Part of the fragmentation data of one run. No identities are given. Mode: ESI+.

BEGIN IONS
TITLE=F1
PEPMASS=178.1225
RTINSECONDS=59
117.9310 488
119.0324 409
135.1137 409
145.9398 511
150.0154 346
160.9437 110
160.9614 228
167.0043 354
174.9867 291
178.1247 999
END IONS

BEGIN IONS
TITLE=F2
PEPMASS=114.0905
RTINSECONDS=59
90.0178 462
114.0921 999
END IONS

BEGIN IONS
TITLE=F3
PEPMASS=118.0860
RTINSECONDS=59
112.9801 80
118.0868 999
END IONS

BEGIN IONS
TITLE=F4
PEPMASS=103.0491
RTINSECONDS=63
88.0241 999
103.0499 492
END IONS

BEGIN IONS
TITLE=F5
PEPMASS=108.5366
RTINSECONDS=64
77.0009 907
87.0031 999
99.0094 891
99.1380 215
END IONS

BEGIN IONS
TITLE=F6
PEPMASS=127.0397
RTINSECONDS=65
84.9571 355
99.0767 158
102.9707 500
108.9886 440
110.0329 217
127.0385 999
END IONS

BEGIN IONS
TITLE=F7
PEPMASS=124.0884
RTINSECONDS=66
88.9347 518
89.0266 601
95.0522 546
102.0228 583
124.0846 999
END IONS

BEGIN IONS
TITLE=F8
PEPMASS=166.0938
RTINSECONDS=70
84.9581 999
84.9755 533
120.0795 559
121.0885 85
124.0842 635
125.9845 838
130.9660 364
131.0661 229
143.9940 432
147.9205 364
148.0172 364
166.0958 559
END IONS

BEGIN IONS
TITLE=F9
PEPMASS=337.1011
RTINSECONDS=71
101.0593 281
140.0661 367
188.2426 32
204.0614 248
205.1248 221
206.0911 297
221.0766 189
229.1109 275
261.0321 275
261.0578 459
277.8443 270
278.1227 200
284.8798 194
285.8368 324
317.2775 221
319.0042 227
319.0717 286
335.1486 319
337.1025 999
END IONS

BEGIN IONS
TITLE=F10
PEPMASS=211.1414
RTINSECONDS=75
80.9454 344
88.9066 90
89.0622 558
105.0303 317
116.0025 214
118.0498 386
133.0811 448
139.9838 317
149.0619 344
151.9758 365
155.1164 317
175.0919 365
177.1073 531
185.0110 407
187.0064 400
188.9824 434
195.1235 999
205.9370 282
206.9853 351
208.1423 358
211.1402 689
END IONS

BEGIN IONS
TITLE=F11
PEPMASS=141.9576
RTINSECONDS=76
82.0250 333
101.0793 450
113.9626 999
114.0900 558
123.9688 630
131.9712 522
139.9838 378
END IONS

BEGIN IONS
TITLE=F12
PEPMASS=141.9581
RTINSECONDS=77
82.0250 999
82.8975 124
84.9810 479
90.9481 743
97.0629 330
99.9552 454
100.0348 239
100.9374 215
108.9555 297
130.9661 553
131.9758 421
139.0259 503
END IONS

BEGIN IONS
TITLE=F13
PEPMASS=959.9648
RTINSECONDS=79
141.0088 99
244.1385 181
335.0869 168
357.2006 181
357.9223 115
466.8639 162
517.8185 125
519.9875 218
570.9745 168
621.8597 119
634.0240 145
634.7951 145
637.6431 96
639.9241 105
658.9307 191
689.6682 181
705.7036 122
708.8492 145
710.5120 112
759.6255 109
805.9949 145
832.3021 119
846.8458 82
873.0658 135
886.7637 112
904.9403 132
957.9962 267
959.9666 999
END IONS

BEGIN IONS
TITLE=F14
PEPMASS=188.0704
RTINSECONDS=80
97.0610 253
105.9389 120
115.0539 311
118.0647 306
130.0531 315
135.9469 301
141.0608 244
143.9988 287
144.0858 488
146.0583 999
148.0874 205
153.9600 258
158.9602 220
160.1026 29
161.9845 229
162.0073 282
166.9094 225
170.0573 478
172.0488 210
181.9479 258
188.0728 994
END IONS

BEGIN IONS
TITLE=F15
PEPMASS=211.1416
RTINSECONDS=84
87.0458 176
97.9915 168
110.0580 395
133.0857 386
143.9940 369
149.0688 604
151.0949 277
152.0666 327
175.0341 487
175.0946 462
186.9765 118
193.1149 462
195.0618 453
195.1202 999
211.1415 898
END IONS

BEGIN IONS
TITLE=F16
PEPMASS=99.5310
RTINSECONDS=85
80.9490 999
END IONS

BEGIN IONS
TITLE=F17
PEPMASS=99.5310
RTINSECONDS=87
87.0090 999
END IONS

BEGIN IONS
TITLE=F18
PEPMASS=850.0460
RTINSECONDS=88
168.0438 232
176.0665 179
225.9415 166
235.9799 143
250.9093 153
263.9500 166
298.9499 153
320.9279 146
339.9622 209
352.9116 173
390.9841 163
391.9319 156
431.9395 206
441.9912 143
452.9409 149
459.9911 146
468.9147 183
471.9760 156
479.0199 239
522.8288 193
523.9521 149
545.9697 139
559.0575 193
611.0801 173
808.0004 999
808.1122 179
808.1873 149
808.9980 319
END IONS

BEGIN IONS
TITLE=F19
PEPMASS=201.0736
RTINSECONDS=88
89.0603 448
96.9943 427
115.9793 365
132.1014 303
143.9940 365
156.1008 289
158.0941 110
158.9601 407
159.9667 434
162.0148 324
170.8098 379
176.9754 420
182.9617 317
193.0375 310
194.9340 358
201.0696 999
END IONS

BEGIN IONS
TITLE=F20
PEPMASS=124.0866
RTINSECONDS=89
91.0202 789
104.0263 999
106.9418 814
106.9849 370
124.0894 912
END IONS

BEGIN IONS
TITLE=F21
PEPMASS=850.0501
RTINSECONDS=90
227.9330 223
248.9170 278
258.9583 232
267.1116 270
280.9678 177
311.9991 173
317.9365 152
319.9281 181
362.8773 194
420.0661 164
451.9686 156
457.9385 253
466.7994 164
519.7971 236
543.9698 245
552.0156 228
663.9512 164
675.9783 721
676.9753 194
680.0804 253
696.0132 236
731.4725 253
743.8199 160
768.9350 160
790.9578 202
808.0000 999
809.0057 421
850.0510 738
END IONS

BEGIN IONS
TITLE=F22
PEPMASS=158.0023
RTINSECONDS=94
88.9816 400
95.0503 510
106.9952 407
107.9948 482
116.9809 358
125.0035 558
129.0982 455
134.9843 372
135.8819 248
135.9491 262
139.0750 331
146.9598 344
153.9500 482
158.0024 999
END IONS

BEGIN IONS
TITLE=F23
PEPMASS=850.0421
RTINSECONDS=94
202.9469 241
208.9633 269
229.9270 139
254.9781 228
258.9550 224
307.9774 192
319.9528 155
400.9401 249
431.9519 212
488.9381 184
501.0161 241
504.1044 179
543.9603 253
547.8059 192
572.0054 151
621.8444 163
632.7079 163
655.9750 200
675.9840 432
687.8679 253
701.4532 236
727.7672 151
789.9848 151
792.0143 163
806.9202 192
807.9981 999
809.0219 147
809.9949 167
END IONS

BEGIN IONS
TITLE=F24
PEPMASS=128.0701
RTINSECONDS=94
97.0315 629
128.0673 999
END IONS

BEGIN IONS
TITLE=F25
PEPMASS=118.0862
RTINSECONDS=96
113.9584 81
118.0857 999
END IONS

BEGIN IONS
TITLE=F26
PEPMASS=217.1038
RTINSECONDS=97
136.0697 80
157.0312 46
173.1090 207
186.9249 161
191.0513 272
191.0871 249
194.0026 226
199.9253 203
199.9956 119
217.1053 999
END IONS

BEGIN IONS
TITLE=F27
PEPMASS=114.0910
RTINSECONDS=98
113.0330 191
113.9287 89
114.0539 96
114.0910 999
114.1105 177
114.1431 46
END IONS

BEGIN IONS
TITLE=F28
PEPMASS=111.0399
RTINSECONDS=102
82.9971 428
87.0043 492
88.0234 999
89.9990 171
96.0102 464
97.0277 378
99.0125 978
100.0313 521
END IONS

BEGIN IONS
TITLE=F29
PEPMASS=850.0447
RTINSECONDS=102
185.9424 123
229.9182 129
236.9644 96
245.9372 138
254.9688 103
271.9318 161
279.9226 107
299.9271 82
328.9691 114
347.9848 91
367.9999 174
390.9411 138
451.9482 82
481.2504 78
563.9684 120
564.9911 116
592.9612 109
654.0413 109
656.9117 94
664.8326 98
675.9839 183
730.5645 82
735.5160 107
771.8651 98
807.9913 999
809.0140 116
810.0060 105
850.0534 91
END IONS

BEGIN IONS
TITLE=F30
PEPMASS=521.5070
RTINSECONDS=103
149.0203 353
162.9930 620
177.9815 560
181.0791 568
235.0100 250
289.0286 637
292.2311 431
317.9330 508
342.7979 250
396.2019 215
398.8971 551
402.9890 267
427.9211 319
478.0157 379
489.5409 370
498.4970 482
498.9896 534
507.4802 999
518.8233 448
END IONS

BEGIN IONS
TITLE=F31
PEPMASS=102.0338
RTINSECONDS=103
79.0156 704
88.0223 935
89.0398 871
97.0316 999
97.9364 448
END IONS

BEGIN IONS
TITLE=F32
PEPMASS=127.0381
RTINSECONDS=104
82.0617 450
84.0417 433
84.9561 466
86.0583 333
86.0970 341
90.9027 358
127.0391 999
END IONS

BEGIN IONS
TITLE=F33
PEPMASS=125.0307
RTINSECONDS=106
78.8823 246
84.9609 999
102.9694 493
107.0693 636
108.0507 726
113.0774 311
125.0280 817
END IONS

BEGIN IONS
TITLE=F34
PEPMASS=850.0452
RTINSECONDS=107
215.9462 176
228.9125 267
236.9582 198
245.9372 172
246.9202 176
266.9265 146
299.9273 223
319.9402 234
359.9644 198
391.9440 154
426.8197 187
470.1168 252
473.8178 143
504.1003 157
537.1114 176
543.9792 198
568.9529 146
606.7637 161
652.8014 150
676.9685 245
740.8467 234
754.8065 168
807.0056 205
807.9093 190
807.9957 999
808.9887 198
810.0126 194
850.0417 875
END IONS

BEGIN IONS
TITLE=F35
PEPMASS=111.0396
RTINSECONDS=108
87.0032 888
88.0210 860
93.0473 999
99.0143 708
99.9274 194
100.0308 874
106.0167 125
111.0403 375
END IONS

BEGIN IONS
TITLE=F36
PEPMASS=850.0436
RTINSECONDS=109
161.0345 182
232.9240 171
247.9363 141
250.9030 252
256.9692 145
262.9047 130
274.9789 145
319.9338 189
320.9137 200
359.9409 256
434.7121 163
512.8769 163
543.9558 171
544.9577 238
582.6952 167
584.7411 137
588.8824 245
655.9688 156
674.5807 137
675.9642 342
676.0074 134
677.0148 167
693.9973 178
808.0000 999
808.9930 208
809.9839 137
826.6167 149
850.0419 572
END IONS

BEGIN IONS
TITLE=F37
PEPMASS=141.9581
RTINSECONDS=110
81.0438 251
82.0278 999
88.9347 381
95.0833 431
97.9678 417
101.0690 395
118.9652 510
125.0624 395
126.0514 489
131.9758 546
132.0352 79
141.9570 388
END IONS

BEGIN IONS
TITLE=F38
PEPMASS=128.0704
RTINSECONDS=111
127.0390 999
128.0434 669
128.0681 400
128.1221 426
END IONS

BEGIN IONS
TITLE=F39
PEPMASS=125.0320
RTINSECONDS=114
84.9591 999
85.0085 198
102.9748 619
114.9857 553
125.0330 520
END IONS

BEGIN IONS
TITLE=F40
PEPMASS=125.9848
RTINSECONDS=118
83.0460 404
84.9599 999
111.0216 364
115.1180 159
115.9470 384
END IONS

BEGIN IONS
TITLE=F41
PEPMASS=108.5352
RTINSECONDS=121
97.5120 566
98.5126 999
END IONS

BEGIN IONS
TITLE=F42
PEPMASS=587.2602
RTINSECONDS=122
183.0443 206
185.0194 272
201.0515 339
201.0768 196
202.0562 178
251.0727 342
268.1041 189
269.0926 182
281.0681 265
297.1406 346
311.1222 213
313.1179 999
314.1170 192
315.1088 224
327.1346 199
329.1050 248
353.0776 217
395.0784 206
397.1248 182
450.1773 283
450.6768 196
452.7428 206
459.1756 241
481.1505 185
484.1552 206
484.1858 192
501.1886 182
587.2584 818
END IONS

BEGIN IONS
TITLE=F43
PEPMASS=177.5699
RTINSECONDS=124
91.0506 262
104.0082 373
119.0495 244
124.0177 284
125.0114 258
127.0444 364
129.9558 133
141.9808 120
142.1206 195
143.0725 67
143.0891 253
148.0464 298
153.8417 89
157.0064 200
157.0238 222
157.0561 768
157.1110 67
158.9603 195
160.0323 249
161.0625 182
161.9871 249
166.0638 875
169.0453 244
175.0686 999
175.1631 62
176.0166 271
END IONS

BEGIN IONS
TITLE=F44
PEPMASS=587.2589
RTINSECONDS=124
183.0453 151
185.0191 299
201.1021 140
204.0389 189
219.0711 143
246.0309 151
258.0732 133
268.0963 230
269.0791 143
297.1419 613
302.0793 146
309.1127 217
310.1105 227
313.1183 999
314.1120 220
314.1660 176
316.1846 135
327.1414 184
329.1171 314
353.0741 140
382.0157 158
398.1018 179
450.1822 194
450.6725 153
484.1506 140
501.1910 148
563.4946 146
587.2610 726
END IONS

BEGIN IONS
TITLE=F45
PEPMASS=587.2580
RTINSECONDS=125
160.0398 256
183.0433 457
201.0552 435
203.0380 188
209.0239 198
225.9806 224
251.0663 285
268.0955 282
269.0776 272
279.1317 198
297.0731 195
297.1385 422
298.1572 328
302.1207 182
309.1266 178
310.1037 266
311.1103 350
313.1184 386
314.1177 328
315.1102 191
329.1197 227
373.1021 743
400.1608 237
459.1657 282
461.1689 201
501.1799 282
525.1819 214
587.2586 999
END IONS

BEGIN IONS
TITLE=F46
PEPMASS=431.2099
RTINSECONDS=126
111.0802 662
130.0498 594
146.0552 310
147.0756 252
176.9170 273
183.0454 315
183.1044 284
184.0471 263
185.0227 615
201.0534 284
203.0333 641
205.0481 273
222.8389 263
240.1225 263
251.0702 273
257.1507 999
258.1564 300
269.0809 342
275.1572 531
288.1220 394
297.1438 479
321.0884 373
329.1234 410
344.1796 252
355.0850 294
373.1028 426
381.1807 310
400.1369 268
END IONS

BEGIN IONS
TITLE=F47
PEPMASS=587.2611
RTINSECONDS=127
143.0296 127
181.0310 159
183.0435 245
185.0277 145
203.0321 127
208.9693 159
211.0608 129
225.9686 183
227.0382 162
228.0892 129
240.0713 140
268.1035 151
269.0995 183
291.0769 167
297.1397 482
313.1119 436
314.1095 154
315.1533 205
327.1257 129
333.0741 124
338.0593 143
351.0994 151
373.1036 148
450.1902 143
453.1741 154
505.2079 127
506.1691 170
587.2573 999
END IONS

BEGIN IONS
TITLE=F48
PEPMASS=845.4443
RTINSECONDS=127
209.0728 102
215.0650 142
231.0569 121
234.1301 127
235.0932 135
252.1201 140
257.0746 97
274.0668 116
275.1598 129
276.1611 119
294.1134 97
297.1414 999
298.1422 284
302.1241 161
330.0806 116
384.0892 116
399.1315 112
401.1356 114
453.0641 116
470.1945 97
571.3019 135
573.2819 97
587.2802 193
694.0240 104
807.9998 478
808.0540 97
812.5098 99
829.2256 110
END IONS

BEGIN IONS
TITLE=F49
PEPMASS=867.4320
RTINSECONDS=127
191.0318 145
254.0270 118
263.0596 120
273.0673 122
278.8860 105
297.1460 287
309.2944 103
319.1239 999
320.1337 213
321.1241 105
337.0476 105
398.0956 120
401.1157 110
460.6910 132
469.0142 154
507.1266 118
587.2571 132
588.2559 105
589.2646 108
593.2247 140
593.2756 546
594.2799 252
594.3369 142
595.2581 211
597.2142 118
694.1602 125
817.7767 152
829.0997 110
END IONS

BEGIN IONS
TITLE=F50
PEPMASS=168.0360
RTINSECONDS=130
93.0340 358
94.0626 508
109.0697 458
111.0467 358
124.0331 500
125.9867 999
126.0358 375
139.1150 125
143.9964 841
145.9639 541
151.0094 366
151.0729 375
151.0949 466
162.0047 500
END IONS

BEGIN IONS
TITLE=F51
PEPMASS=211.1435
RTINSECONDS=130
105.0304 335
143.9988 312
149.0591 312
155.9718 251
171.0594 246
195.1194 999
198.0242 374
209.0755 234
211.1405 787
END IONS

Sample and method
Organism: Homo sapiens
MS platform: maXis
Time: week 4
Clinical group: healthy
Method: C18 positive ESI, maXis Q-TOF
Treatment: common beauty products applied
Material: skin swab, Armpit
Study: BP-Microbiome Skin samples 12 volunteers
